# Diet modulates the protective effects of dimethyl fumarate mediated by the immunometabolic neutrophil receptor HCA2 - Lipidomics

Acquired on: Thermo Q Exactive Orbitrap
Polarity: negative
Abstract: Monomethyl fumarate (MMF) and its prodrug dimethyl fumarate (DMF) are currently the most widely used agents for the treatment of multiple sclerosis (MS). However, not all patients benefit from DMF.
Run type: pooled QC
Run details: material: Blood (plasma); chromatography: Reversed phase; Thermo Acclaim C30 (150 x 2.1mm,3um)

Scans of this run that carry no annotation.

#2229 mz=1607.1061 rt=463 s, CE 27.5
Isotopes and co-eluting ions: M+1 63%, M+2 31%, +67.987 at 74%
strong (>30%): 253.2175 279.2334 303.2334
medium (5-30%): 280.2365 304.2359 439.4778 673.5293 740.5206 741.5233 790.5287 791.5394 805.5245 928.0710 1490.8925

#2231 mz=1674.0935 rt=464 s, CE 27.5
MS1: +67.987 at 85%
strong (>30%): 120.1917 157.8317 174.3480 206.3293 250.2537 262.6682 303.2318 629.2733 680.7579 995.9636

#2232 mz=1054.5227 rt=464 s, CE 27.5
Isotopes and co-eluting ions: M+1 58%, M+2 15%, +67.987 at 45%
strong (>30%): 112.9871
medium (5-30%): 91.9736 134.9636 180.9739 356.1004 369.9798 373.3386 449.0888 872.6222

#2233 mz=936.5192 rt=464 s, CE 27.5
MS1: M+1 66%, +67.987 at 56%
strong (>30%): 112.9871
medium (5-30%): 65.0456 91.9743 125.9799 461.0859 536.8853 544.9370 649.6072 776.4741

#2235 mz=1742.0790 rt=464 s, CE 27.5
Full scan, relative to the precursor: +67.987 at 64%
strong (>30%): 137.7876 172.8038 191.6366 289.0977 301.2580 361.3725 652.4114 747.3602 1086.8339 1289.0693 1555.4664

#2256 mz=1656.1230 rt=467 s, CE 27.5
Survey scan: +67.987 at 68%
strong (>30%): 279.2331 303.2339
medium (5-30%): 121.7986 133.9803 148.5482 172.3265 199.3028 260.2830 280.2072 304.2376 564.2946 790.5355 791.5410

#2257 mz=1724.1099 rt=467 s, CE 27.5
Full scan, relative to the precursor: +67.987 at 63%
strong (>30%): 119.5456 217.8911 261.6613 303.2314 421.0381 615.2484 645.1068 869.3786

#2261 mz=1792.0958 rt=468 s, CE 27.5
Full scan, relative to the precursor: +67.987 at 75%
strong (>30%): 159.5155 187.2747 193.2207 295.6597 416.2932 748.9760 1501.9727

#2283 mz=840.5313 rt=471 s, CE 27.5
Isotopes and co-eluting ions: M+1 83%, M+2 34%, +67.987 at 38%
strong (>30%): 91.9719 91.9780 279.2343 303.2336
medium (5-30%): 109.1410 142.9973 253.1065 369.8260 427.6864 468.3495 477.9767 648.2396 815.7755

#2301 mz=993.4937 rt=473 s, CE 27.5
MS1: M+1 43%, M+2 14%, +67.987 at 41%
strong (>30%): 91.9772 241.0123 255.2322 303.2340 857.5198
medium (5-30%): 74.9055 78.9595 82.0672 152.9973 223.0023 282.3069 391.2256 553.2808 853.6069

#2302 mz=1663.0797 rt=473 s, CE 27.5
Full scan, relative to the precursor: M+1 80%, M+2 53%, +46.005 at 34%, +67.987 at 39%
strong (>30%): 857.5188
medium (5-30%): 236.5781 241.0123 255.2330 303.2341 321.3127 332.2118 391.2237 472.2313 557.0788 712.9112 828.2432 991.7405 1661.1678

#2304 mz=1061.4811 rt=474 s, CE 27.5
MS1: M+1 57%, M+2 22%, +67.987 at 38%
strong (>30%): 91.9722 91.9786 857.5218
medium (5-30%): 138.0228 149.8405 215.7878 241.0114 255.2333 303.2333 330.9807 391.2285 727.0092

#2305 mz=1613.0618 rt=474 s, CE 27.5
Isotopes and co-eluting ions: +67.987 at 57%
strong (>30%): 255.2337 303.2325 857.5176 858.5273
medium (5-30%): 155.3206 157.5380 168.7567 178.4246 203.1315 241.0125 503.7136 958.4128 1200.5577 1366.1643

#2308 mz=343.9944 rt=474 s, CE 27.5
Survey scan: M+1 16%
strong (>30%): 91.9730 256.0164 300.0053 343.9951
medium (5-30%): 227.9857 279.2357 293.0417

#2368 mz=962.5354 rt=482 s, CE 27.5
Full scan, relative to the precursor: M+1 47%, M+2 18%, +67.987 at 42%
strong (>30%): 112.9872
medium (5-30%): 91.9730
weak (<5%): 162.1879 183.1838 460.2772 506.2411 529.5623 733.2406

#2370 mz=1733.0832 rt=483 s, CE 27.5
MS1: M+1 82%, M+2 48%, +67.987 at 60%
strong (>30%): 883.5373
medium (5-30%): 213.4704 241.0105 257.3898 260.5772 269.3082 281.2494 303.2357 583.8295

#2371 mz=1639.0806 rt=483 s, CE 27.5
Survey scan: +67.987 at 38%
strong (>30%): 241.0130 833.5223 857.5187 883.5279
medium (5-30%): 161.4246 189.5282 255.2339 298.9571 331.3878 383.1900 411.7408 590.9268 912.2593 1194.2632

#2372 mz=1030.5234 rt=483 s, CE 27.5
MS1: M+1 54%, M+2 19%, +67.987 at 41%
strong (>30%): 112.9871
medium (5-30%): 85.0307 91.9731 91.9792 146.8223 185.8748 207.9636 375.2374 535.1309 617.0513 730.6105 789.3781

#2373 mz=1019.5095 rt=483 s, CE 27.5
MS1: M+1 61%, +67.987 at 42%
strong (>30%): 91.9768 281.2487 303.2340 883.5331
medium (5-30%): 77.9184 82.9029 91.9707 94.8585 199.9999 241.0110 417.2416 433.9284 536.6952

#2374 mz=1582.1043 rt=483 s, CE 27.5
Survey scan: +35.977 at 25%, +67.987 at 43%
strong (>30%): 279.2325
medium (5-30%): 134.0928 221.3482 261.4261 272.2742 277.2171 283.5706 554.5095 740.5391

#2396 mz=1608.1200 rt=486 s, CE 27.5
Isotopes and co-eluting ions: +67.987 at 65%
strong (>30%): 279.2332
medium (5-30%): 138.7169 140.6718 157.3759 228.8380 284.9525 506.6169 580.8062 636.5277 766.5376
weak (<5%): 111.6538 118.5138

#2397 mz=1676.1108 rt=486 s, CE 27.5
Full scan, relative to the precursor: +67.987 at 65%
strong (>30%): 171.6986 215.6422 244.2036 279.2338 326.9221 436.0208 592.6290 1304.0116 1487.4340

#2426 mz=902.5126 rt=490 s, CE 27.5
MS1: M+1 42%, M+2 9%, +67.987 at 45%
strong (>30%): 91.9758 241.0124 255.2336 279.2343 834.5258
medium (5-30%): 152.9967 168.0621 280.2363 303.2315 329.2526 336.0758 391.2253 553.2734 752.7515

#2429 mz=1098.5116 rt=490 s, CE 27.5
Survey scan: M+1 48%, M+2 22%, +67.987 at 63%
strong (>30%): 91.9784 112.9870
medium (5-30%): 88.9812 91.9720 180.9750 202.9167 239.2609 307.3582 368.2789 418.0898 534.4872 596.4550

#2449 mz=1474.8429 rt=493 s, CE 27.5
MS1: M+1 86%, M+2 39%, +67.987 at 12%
strong (>30%): 306.0837 1474.8438
medium (5-30%): 158.0465 161.0479 163.8791 169.0423 171.8616 237.8730 262.0949 267.8193 582.0033 640.5724 964.6699 1167.7570

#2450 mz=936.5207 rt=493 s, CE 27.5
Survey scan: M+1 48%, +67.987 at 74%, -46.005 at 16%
strong (>30%): 112.9872
medium (5-30%): 91.9715 91.9776 131.8809 240.7861 331.6675

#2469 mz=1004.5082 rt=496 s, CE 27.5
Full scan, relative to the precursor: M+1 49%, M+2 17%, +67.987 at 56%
strong (>30%): 112.9872
medium (5-30%): 91.9733 111.1512 180.9741 440.2820 825.1301

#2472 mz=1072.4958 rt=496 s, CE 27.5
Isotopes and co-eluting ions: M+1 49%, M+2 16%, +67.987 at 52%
strong (>30%): 112.9870
medium (5-30%): 91.9747 194.9391 248.9613 467.9400

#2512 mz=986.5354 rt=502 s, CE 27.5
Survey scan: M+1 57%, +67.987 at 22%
strong (>30%): 112.9872
medium (5-30%): 91.9775
weak (<5%): 131.1397 245.2789 265.1075 307.9563 314.2562 567.2305 588.4647

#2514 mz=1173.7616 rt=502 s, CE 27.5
strong (>30%): 1173.7592
medium (5-30%): 91.9757 247.7534 257.1543 290.0654 397.4161 401.3999 593.0511 678.5570 895.5645

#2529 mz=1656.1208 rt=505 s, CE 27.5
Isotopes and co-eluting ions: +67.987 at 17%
strong (>30%): 255.2335 283.2433 327.2334 790.5396
medium (5-30%): 229.1968 480.3100
weak (<5%): 168.0440 224.0698 255.2608 462.3031 1098.4722 1316.7971

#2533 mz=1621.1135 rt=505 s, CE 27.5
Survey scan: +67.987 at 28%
strong (>30%): 112.9871 687.5454 688.5491
medium (5-30%): 125.0403 146.0438 172.9249 182.6067 206.8754 267.0333 327.2310 470.8200

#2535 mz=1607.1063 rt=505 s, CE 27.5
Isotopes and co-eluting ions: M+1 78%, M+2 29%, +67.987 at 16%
strong (>30%): 255.2330 277.1904 277.2174 278.3081 327.2337 639.4101 762.8205 768.5923 1010.7661 1141.5093 1261.7477
medium (5-30%): 133.5017 208.9057

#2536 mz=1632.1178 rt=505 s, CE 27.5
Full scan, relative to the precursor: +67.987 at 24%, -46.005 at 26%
strong (>30%): 142.8220 145.2742 158.8339 185.1555 211.5699 277.2193 279.2341 327.2342 599.5342 766.5472

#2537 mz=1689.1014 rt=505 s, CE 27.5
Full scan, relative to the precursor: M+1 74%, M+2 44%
strong (>30%): 163.5972 198.2125 206.0209 223.9868 230.8682 320.3372 1273.5563

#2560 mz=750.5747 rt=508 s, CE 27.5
strong (>30%): 227.2024 255.2334 690.5580
medium (5-30%): 78.9593 168.0442 689.5534
weak (<5%): 91.9755 169.0485 170.0489 224.0699 452.2785 480.3078 688.5461

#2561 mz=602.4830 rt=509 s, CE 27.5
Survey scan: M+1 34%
strong (>30%): 602.4839
medium (5-30%): 66.9453 91.9768
weak (<5%): 66.9420 110.8901

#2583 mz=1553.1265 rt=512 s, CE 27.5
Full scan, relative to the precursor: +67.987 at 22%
strong (>30%): 687.5458
medium (5-30%): 168.0443
weak (<5%): 255.2340 283.2423 327.2334 790.5403

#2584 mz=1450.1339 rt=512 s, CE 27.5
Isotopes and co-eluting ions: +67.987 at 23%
strong (>30%): 687.5457 688.5489
medium (5-30%): 168.0444
weak (<5%): 123.8301 129.9502 135.8852 175.0659 177.1811 282.2887 307.2235 520.7650 710.6221 753.1810 1311.5127

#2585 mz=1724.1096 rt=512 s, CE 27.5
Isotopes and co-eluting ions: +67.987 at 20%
strong (>30%): 119.5584 127.3703 130.6443 193.9311 200.5028 229.8661 278.7138 327.2331 372.2291 379.1189 462.9187 617.8778 1609.9187

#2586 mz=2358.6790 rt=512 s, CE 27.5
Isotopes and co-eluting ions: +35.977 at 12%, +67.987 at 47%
strong (>30%): 687.5460
medium (5-30%): 168.0432 255.2332 327.2334 688.5527 1018.8893 1656.8483 2225.3408
weak (<5%): 183.4001 314.9583 315.2265 559.7817 662.5292

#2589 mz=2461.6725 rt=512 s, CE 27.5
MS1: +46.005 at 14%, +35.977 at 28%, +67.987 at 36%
strong (>30%): 255.2333 327.2336 587.7858 790.5415 973.1979 1996.0548
medium (5-30%): 274.5901 283.2446 300.2070 324.9368 406.6739 425.9800 542.8213 744.8227

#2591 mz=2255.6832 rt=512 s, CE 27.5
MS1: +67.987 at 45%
strong (>30%): 687.5467
medium (5-30%): 168.0434 298.6231 359.4235 361.8800 617.5534 688.5483 757.2181 1606.8510 2095.9844
weak (<5%): 182.1150 183.6660 196.1514 203.1403

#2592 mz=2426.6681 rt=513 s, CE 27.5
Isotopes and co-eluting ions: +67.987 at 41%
strong (>30%): 567.6352 687.5436 772.3788 1181.5377 1623.1256 1640.3768 1804.8782
medium (5-30%): 197.2738 243.7970 336.8022 340.5394 348.3755

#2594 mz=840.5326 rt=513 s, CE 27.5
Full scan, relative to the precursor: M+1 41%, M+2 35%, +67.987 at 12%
strong (>30%): 91.9753 255.2341 283.2444 327.2337
medium (5-30%): 95.0692 801.4003 802.2487

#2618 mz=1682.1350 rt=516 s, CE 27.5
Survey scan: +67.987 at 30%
strong (>30%): 255.2339 281.2486 283.2437 327.2331
medium (5-30%): 156.2287 229.1970 267.2368 328.2366 338.3113 363.2842 506.3261 722.6150 816.5526 817.5612

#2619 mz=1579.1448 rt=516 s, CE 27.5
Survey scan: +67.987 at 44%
strong (>30%): 687.5449 688.5472
medium (5-30%): 118.8770 168.0441 198.7724 220.6939 231.3788 257.7257 261.8690 327.2343 644.6393 728.6870 858.6492 1188.4669

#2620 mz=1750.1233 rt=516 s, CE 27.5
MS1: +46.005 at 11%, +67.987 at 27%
strong (>30%): 128.8626 158.9494 175.3932 183.7828 203.8050 205.0895 224.2888 275.6260 327.2354 333.0974 1000.0417 1107.0255 1193.7955

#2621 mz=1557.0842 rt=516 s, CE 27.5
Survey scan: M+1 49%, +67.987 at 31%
strong (>30%): 185.8163 190.8920 208.7364 227.2023 230.4895 245.7257 255.2316 256.2376 327.2335 357.0787 833.4377 1232.7891
medium (5-30%): 128.1784 185.7808

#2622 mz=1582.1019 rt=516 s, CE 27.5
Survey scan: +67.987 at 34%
strong (>30%): 189.1813 206.7773 227.2034 255.2327 260.3741 277.9274 281.2494 283.2456 327.2320 356.8609 462.5594 666.1012 1445.6432 1480.0082

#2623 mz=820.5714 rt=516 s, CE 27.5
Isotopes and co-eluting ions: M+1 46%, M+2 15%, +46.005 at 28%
strong (>30%): 59.0137 91.9728 255.2321 271.2277 281.2482 297.2437
medium (5-30%): 222.2258

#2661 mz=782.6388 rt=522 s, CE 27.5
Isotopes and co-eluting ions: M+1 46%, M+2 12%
strong (>30%): 168.0442 722.6177
medium (5-30%): 78.9594
weak (<5%): 91.9766

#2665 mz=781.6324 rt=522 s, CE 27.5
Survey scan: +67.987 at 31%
strong (>30%): 168.0442 721.6100
medium (5-30%): 78.9595 91.9774 192.1759 208.7603 662.6185 743.1686
weak (<5%): 197.9350

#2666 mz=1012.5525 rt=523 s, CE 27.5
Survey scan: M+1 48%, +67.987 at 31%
strong (>30%): 91.9724 91.9784 112.9872
medium (5-30%): 109.1319 459.8917 712.7964

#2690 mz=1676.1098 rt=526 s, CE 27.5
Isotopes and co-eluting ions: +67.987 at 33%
strong (>30%): 255.2321 303.2321 312.7730 321.6995
medium (5-30%): 122.4500 151.1441 187.5758

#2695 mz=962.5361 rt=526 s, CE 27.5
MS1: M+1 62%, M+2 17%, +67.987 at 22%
strong (>30%): 91.9778 112.9871
medium (5-30%): 91.9715 95.9884 146.9736 334.7115 340.7504 630.2899 892.2643 937.7350

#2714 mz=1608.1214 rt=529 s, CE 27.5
strong (>30%): 255.2334 303.2333
medium (5-30%): 256.2370 259.2432 304.2365 480.3099 766.5406 767.5443
weak (<5%): 168.0441 224.0702 481.3133

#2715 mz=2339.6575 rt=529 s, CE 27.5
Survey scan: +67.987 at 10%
strong (>30%): 253.2181 255.2334 303.2331 766.5431
medium (5-30%): 281.2489 304.2337 418.1941 480.3129 716.5267 1680.8542 1740.1260

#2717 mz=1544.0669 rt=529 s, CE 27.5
strong (>30%): 255.2332 283.2422 327.2332
medium (5-30%): 128.9726 185.4209 229.1964 279.5510 404.0517 437.4113 452.2799 685.2932 762.5049 806.2870 1273.0021

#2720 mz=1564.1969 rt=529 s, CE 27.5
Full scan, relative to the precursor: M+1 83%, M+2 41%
strong (>30%): 722.6178
medium (5-30%): 154.8055 157.2399 161.7213 166.0812 168.0449 170.2154 246.3596 259.6716 268.3165 411.8947 687.8311 709.7666 1090.7216
